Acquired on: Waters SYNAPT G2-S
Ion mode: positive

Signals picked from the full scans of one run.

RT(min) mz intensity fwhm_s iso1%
11.42 667.229 6.2e2 7 -
11.42 298.187 6.2e2 19 -
11.44 453.206 7.3e2 5 -
11.47 486.502 8.7e2 16 -
11.47 156.066 6.5e2 74 -
11.51 762.908 1.5e3 8 68
11.61 136.062 1.4e3 51 -
11.61 255.133 7.4e2 31 -
11.61 471.183 7.2e2 19 -
11.61 236.149 6.8e2 27 -
11.61 380.186 6.6e2 16 23
11.61 316.155 6.0e2 8 -
11.61 729.293 5.6e2 7 -
11.62 317.151 2.2e3 10 12
11.62 315.084 2.0e3 39 -
11.62 413.212 1.4e3 21 -
11.62 240.269 1.3e3 126 -
11.62 243.171 5.8e2 8 -
11.64 385.146 1.0e3 38 -
11.64 569.210 7.9e2 6 -
11.66 325.160 2.1e3 10 20
11.66 163.108 7.1e2 13 -
11.66 745.265 7.0e2 38 42
11.66 810.385 5.5e2 14 -
11.69 487.157 1.7e3 14 -
11.69 362.369 8.2e2 80 -
11.71 762.219 5.9e2 18 -
11.73 299.149 2.0e3 74 -
11.73 659.230 8.1e2 26 -
11.73 468.076 7.8e2 8 -
11.73 505.176 5.6e2 11 -
11.74 557.219 6.2e2 18 -
11.76 305.303 2.0e3 100 -
11.76 401.120 1.6e3 65 -
11.76 573.193 8.7e2 42 35
11.76 313.139 7.8e2 35 -
11.76 375.097 6.9e2 19 23
11.76 229.154 5.6e2 19 -
11.76 628.197 5.5e2 8 -
11.78 284.331 1.1e3 71 -
11.78 325.112 8.0e2 10 -
11.78 341.003 7.5e2 7 -
11.79 649.216 1.9e3 10 29
11.79 283.128 1.1e3 47 -
11.79 486.503 9.5e2 21 -
11.81 288.228 2.6e3 17 15
11.81 487.162 2.4e3 9 19
11.81 515.537 5.6e2 14 -
11.83 616.261 1.0e3 5 -
11.91 659.230 5.9e2 26 -
11.93 832.249 5.8e2 7 -
12.03 793.372 1.3e3 5 51
12.13 649.217 5.7e2 11 -
12.14 686.204 8.7e2 8 -
12.18 811.269 8.6e2 11 41
12.19 495.100 1.9e3 9 19
12.19 261.052 1.1e3 10 -
12.19 217.046 1.0e3 11 -
12.19 173.055 8.3e2 6 -
12.19 235.056 7.2e2 11 -
12.19 217.062 6.6e2 8 -
12.19 513.111 5.4e2 6 -
12.23 155.045 6.3e2 11 -
12.23 279.063 6.1e2 11 -
12.26 433.977 5.4e2 7 -
12.30 487.212 2.3e3 12 18
12.35 573.193 5.2e2 25 -
12.39 173.080 5.1e2 8 -
12.41 115.302 1.0e3 11 -
12.41 115.264 8.4e2 21 -
12.41 724.335 8.0e2 15 -
12.41 115.454 7.9e2 11 -
12.41 115.284 5.1e2 6 -
12.45 182.960 9.6e2 6 -
12.45 182.039 7.7e2 10 -
12.45 182.145 5.6e2 10 -
12.46 115.327 1.6e3 8 -
12.46 115.853 1.0e3 21 -
12.46 182.208 8.2e2 6 -
12.46 115.879 7.0e2 8 -
12.46 182.591 6.3e2 26 -
12.46 115.353 5.7e2 13 -
12.48 115.242 1.2e3 8 -
12.48 182.027 9.6e2 6 -
12.48 115.288 9.5e2 19 -
12.48 115.364 9.3e2 20 -
12.48 182.933 8.8e2 6 -
12.48 182.596 8.7e2 23 -
12.48 182.247 8.2e2 12 -
12.48 182.168 7.5e2 13 -
12.48 182.906 7.1e2 10 -
12.48 115.422 6.4e2 15 -
12.48 834.243 5.7e2 13 -
12.50 115.348 1.5e3 7 -
12.50 115.847 1.4e3 17 -
12.50 182.234 1.4e3 6 -
12.50 115.824 1.2e3 22 -
12.50 182.726 1.2e3 18 -
12.50 182.789 1.2e3 14 -
12.50 115.317 1.1e3 13 -
12.50 115.383 1.1e3 5 -
12.50 115.281 9.9e2 11 -
12.50 115.429 9.8e2 10 -
12.50 115.611 9.4e2 14 -
12.50 115.775 8.8e2 4 -
12.50 182.242 7.2e2 11 -
12.50 182.044 7.2e2 9 -
12.50 115.478 6.8e2 19 -
12.50 115.948 6.3e2 10 -
12.50 182.071 6.0e2 8 -
12.50 182.863 6.0e2 5 -
12.50 833.248 5.2e2 6 -
12.50 182.111 5.1e2 16 -
12.50 115.258 5.1e2 12 -
12.51 115.763 1.9e3 6 -
12.51 182.192 1.7e3 5 -
12.51 115.830 1.7e3 10 -
12.51 115.724 1.6e3 14 -
12.51 115.909 1.5e3 13 -
12.51 115.860 1.2e3 13 -
12.51 115.375 1.1e3 16 -
12.51 182.224 1.1e3 5 -
12.51 182.742 1.1e3 21 -
12.51 115.710 1.1e3 9 -
12.51 115.306 9.1e2 14 -
12.51 182.850 8.8e2 11 -
12.51 115.603 8.7e2 17 -
12.51 115.333 8.2e2 4 -
12.51 182.061 7.9e2 4 -
12.51 182.911 7.6e2 16 -
12.51 115.274 7.5e2 17 -
12.51 115.953 7.3e2 12 -
12.51 115.566 7.1e2 6 -
12.51 115.296 7.0e2 7 -
12.51 183.001 6.4e2 5 -
12.51 813.746 5.6e2 6 -
12.51 116.259 5.2e2 11 -
12.53 115.834 1.8e3 6 -
12.53 115.360 1.4e3 6 -
12.53 115.751 1.3e3 16 -
12.53 182.797 1.3e3 4 -
12.53 182.254 1.1e3 8 -
12.53 115.321 9.3e2 16 -
12.53 115.941 9.1e2 19 -
12.53 115.387 9.0e2 11 -
12.53 115.435 9.0e2 10 -
12.53 182.892 8.9e2 12 -
12.53 182.296 8.8e2 5 -
12.53 182.218 8.0e2 5 -
12.53 115.931 7.9e2 13 -
12.53 182.132 7.9e2 20 -
12.53 182.666 7.7e2 12 -
12.53 115.978 7.3e2 8 -
12.53 115.340 7.2e2 11 -
12.53 115.964 7.1e2 12 -
12.53 117.893 6.4e2 8 -
12.53 182.180 6.4e2 11 -
12.53 182.032 6.0e2 10 -
12.53 115.225 5.9e2 13 -
12.53 118.459 5.9e2 9 -
12.53 182.493 5.6e2 14 -
12.53 115.492 5.3e2 7 -
12.55 115.686 1.9e3 12 -
12.55 182.605 1.5e3 4 -
12.55 182.632 1.5e3 7 -
12.55 115.797 1.1e3 11 -
12.55 115.925 1.0e3 13 -
12.55 182.575 1.0e3 10 -
12.55 182.693 9.9e2 15 -
12.55 182.940 9.8e2 11 -
12.55 115.790 9.6e2 18 -
12.55 182.748 9.5e2 21 -
12.55 115.781 9.1e2 27 -
12.55 116.323 9.1e2 7 -
12.55 182.583 7.8e2 5 -
12.55 115.973 7.0e2 13 -
12.55 118.392 6.9e2 7 -
12.55 115.463 6.6e2 9 -
12.55 182.859 6.4e2 17 -
12.55 115.370 6.1e2 19 -
12.55 182.055 6.1e2 16 -
12.55 118.413 5.6e2 9 -
12.55 115.995 5.6e2 14 -
12.55 115.510 5.2e2 12 -
12.55 115.984 5.1e2 18 -
12.57 115.772 1.8e3 6 -
12.57 115.888 1.4e3 11 -
12.57 115.917 1.4e3 6 -
12.57 182.753 1.3e3 17 -
12.57 115.662 1.1e3 7 -
12.57 115.645 1.1e3 10 -
12.57 115.719 1.0e3 14 -
12.57 182.155 9.5e2 9 -
12.57 182.614 9.3e2 6 -
12.57 115.959 8.9e2 7 -
12.57 182.831 8.7e2 17 -
12.57 182.098 8.3e2 13 -
12.57 115.555 6.3e2 16 -
12.57 115.592 6.2e2 8 -
12.57 115.497 5.5e2 8 -
12.57 182.881 5.1e2 11 -
12.57 116.010 5.1e2 5 -
12.58 115.793 1.8e3 15 -
12.58 115.739 1.7e3 15 -
12.58 115.810 1.5e3 13 -
12.58 182.719 1.3e3 20 -
12.58 182.624 1.3e3 6 -
12.58 115.626 1.2e3 12 -
12.58 182.824 1.1e3 14 -
12.58 115.692 1.0e3 7 -
12.58 182.698 1.0e3 7 -
12.58 115.871 9.7e2 17 -
12.58 182.171 9.4e2 15 53
12.58 182.080 8.9e2 20 -
12.58 115.268 8.7e2 9 -
12.58 115.800 8.6e2 14 -
12.58 115.411 8.6e2 6 -
12.58 115.586 8.5e2 10 -
12.58 182.091 8.4e2 18 -
12.58 182.794 8.3e2 17 -
12.58 115.404 8.2e2 18 -
12.58 115.621 8.1e2 17 -
12.58 116.349 6.7e2 6 -
12.58 182.199 6.5e2 10 -
12.58 118.260 6.3e2 6 -
12.58 182.926 6.1e2 12 -
12.60 115.785 1.6e3 8 -
12.60 115.689 1.5e3 9 -
12.60 182.684 1.4e3 14 -
12.60 182.650 1.4e3 11 -
12.60 115.758 1.4e3 11 -
12.60 115.818 1.4e3 16 -
12.60 115.777 1.3e3 8 -
12.60 115.696 1.3e3 11 -
12.60 182.763 1.3e3 10 -
12.60 115.704 1.2e3 10 -
12.60 115.681 1.2e3 10 -
12.60 115.655 1.2e3 13 -
12.60 182.671 1.2e3 10 -
12.60 182.550 1.2e3 9 -
12.60 115.865 1.1e3 11 -
12.60 115.744 1.0e3 21 -
12.60 115.730 1.0e3 16 -
12.60 115.639 9.6e2 10 -
12.60 114.104 8.4e2 17 -
12.60 182.866 8.2e2 12 -
12.60 182.503 7.8e2 11 -
12.60 182.532 7.2e2 12 -
12.62 115.714 1.8e3 8 33
12.62 114.028 1.4e3 11 -
12.62 115.632 1.4e3 8 -
12.62 115.755 1.4e3 9 -
12.62 182.661 1.3e3 9 -
12.62 115.678 1.3e3 12 -
12.62 114.122 1.3e3 7 -
12.62 182.601 1.1e3 7 -
12.62 115.615 1.1e3 11 -
12.62 115.596 1.0e3 7 -
12.62 180.529 1.0e3 11 -
12.62 180.465 9.3e2 23 -
12.62 182.641 9.1e2 18 -
12.62 182.561 9.0e2 4 -
12.62 182.807 8.9e2 17 -
12.62 114.214 8.4e2 13 -
12.62 182.780 8.2e2 14 -
12.62 115.558 7.0e2 8 -
12.62 114.165 7.0e2 19 -
12.62 118.256 5.6e2 12 -
12.63 115.842 1.6e3 13 -
12.63 114.086 9.9e2 14 -
12.63 114.139 9.4e2 22 -
12.63 115.443 8.9e2 17 -
12.63 114.153 8.5e2 25 -
12.63 113.980 7.8e2 15 -
12.63 114.081 6.8e2 9 -
12.63 180.489 6.7e2 9 -
12.63 180.348 6.2e2 8 -
12.63 149.026 5.4e2 16 -
12.63 180.476 5.3e2 8 -
12.66 115.838 1.9e3 17 -
12.66 182.844 1.4e3 13 -
12.66 182.540 1.2e3 12 -
12.66 114.015 1.1e3 9 -
12.66 182.704 1.1e3 5 -
12.66 115.806 1.1e3 6 -
12.66 115.581 1.0e3 5 -
12.66 114.065 9.6e2 10 -
12.66 182.875 8.8e2 19 -
12.66 180.395 8.4e2 10 -
12.66 114.061 8.1e2 5 -
12.66 180.439 7.7e2 10 -
12.66 182.610 7.5e2 8 -
12.66 114.111 7.3e2 17 -
12.66 180.507 7.3e2 9 -
12.66 180.447 7.2e2 11 -
12.66 183.791 5.1e2 5 -
12.68 115.669 1.2e3 12 -
12.68 114.038 1.0e3 11 -
12.68 180.518 7.8e2 8 -
12.68 180.390 7.1e2 12 -
12.68 182.628 6.9e2 7 -
12.68 180.417 5.4e2 10 -
12.68 113.970 5.1e2 25 -
12.70 180.494 1.1e3 21 -
12.70 180.596 8.0e2 13 -
12.70 114.182 5.8e2 11 -
12.71 114.092 9.1e2 17 -
12.71 113.987 7.8e2 16 -
12.71 114.052 7.0e2 23 -
12.71 115.866 6.6e2 10 -
12.71 180.432 6.6e2 15 -
12.71 119.313 5.1e2 11 -
12.73 114.078 5.9e2 32 -
12.75 114.096 9.9e2 10 -
12.75 182.188 5.3e2 7 -
12.75 182.821 5.3e2 7 -
12.77 114.021 7.4e2 10 -
12.77 114.072 6.4e2 21 -
12.78 182.645 7.7e2 5 -
12.82 180.406 8.1e2 8 -
12.82 182.711 7.9e2 6 -
12.82 113.911 5.8e2 11 -
12.82 115.650 5.6e2 14 -
12.83 113.993 7.5e2 26 -
12.83 115.680 6.7e2 17 -
12.83 120.615 5.3e2 10 -
12.85 114.128 7.7e2 11 -
12.85 182.828 7.5e2 14 -
12.85 115.713 7.0e2 15 -
12.85 182.527 5.9e2 7 -
12.85 182.586 5.5e2 7 -
12.85 180.442 5.4e2 8 -
12.85 284.330 5.1e2 14 -
12.87 114.056 6.5e2 12 -
12.89 114.003 6.6e2 12 -
12.90 115.773 6.2e2 15 -
12.90 114.177 5.9e2 26 -
12.90 115.244 5.7e2 11 -
12.90 180.418 5.3e2 10 -
12.93 114.011 8.7e2 8 -
12.93 180.421 6.3e2 11 -
12.93 182.611 5.9e2 11 -
12.93 182.731 5.4e2 17 -
12.93 182.539 5.0e2 7 -
12.95 114.044 7.2e2 20 -
12.95 182.673 6.8e2 6 -
12.95 268.300 5.8e2 6 -
12.95 180.386 5.3e2 7 -
12.97 115.656 7.0e2 17 -
12.97 115.642 6.5e2 10 -
12.97 115.763 6.3e2 18 -
12.98 114.066 1.1e3 6 -
12.98 115.785 1.0e3 12 -
12.98 115.820 1.0e3 12 -
12.98 115.748 8.5e2 19 -
12.98 115.620 5.8e2 9 -
12.98 180.405 5.8e2 17 -
12.98 182.617 5.3e2 9 -
12.98 114.029 5.1e2 18 -
12.98 115.885 5.1e2 8 -
13.00 759.221 1.3e3 33 -
13.00 638.299 7.3e2 29 -
13.00 182.761 5.7e2 7 -
13.00 182.746 5.2e2 9 -
13.02 115.631 8.0e2 14 -
13.02 115.796 7.2e2 6 -
13.02 114.129 6.5e2 4 -
13.03 115.845 7.4e2 9 -
13.03 182.738 6.6e2 5 -
13.03 115.870 5.8e2 8 -
13.03 114.097 5.7e2 11 -
13.05 114.150 7.5e2 7 -
13.05 115.717 7.5e2 10 -
13.05 115.686 6.8e2 12 -
13.05 182.792 6.1e2 13 -
13.05 115.800 6.0e2 22 -
13.05 259.117 5.7e2 13 -
13.07 115.856 6.4e2 14 -
13.07 581.175 5.9e2 7 -
13.07 115.319 5.2e2 14 -
13.09 115.693 8.1e2 5 -
13.09 114.115 6.3e2 20 -
13.09 573.192 6.3e2 25 -
13.09 182.699 6.1e2 13 -
13.09 120.575 5.8e2 10 -
13.10 114.122 8.5e2 8 -
13.10 180.508 8.4e2 12 -
13.10 449.200 5.3e2 36 -
13.12 114.133 6.4e2 9 -
13.12 471.182 6.4e2 20 -
13.14 115.867 7.6e2 7 -
13.14 114.021 5.8e2 8 -
13.14 155.070 5.5e2 30 -
13.14 115.661 5.4e2 15 -
13.14 114.081 5.3e2 24 -
13.15 114.016 9.5e2 9 -
13.15 114.175 6.4e2 12 -
13.15 182.586 6.0e2 16 -
13.15 115.707 5.3e2 13 -
13.15 115.397 5.2e2 9 -
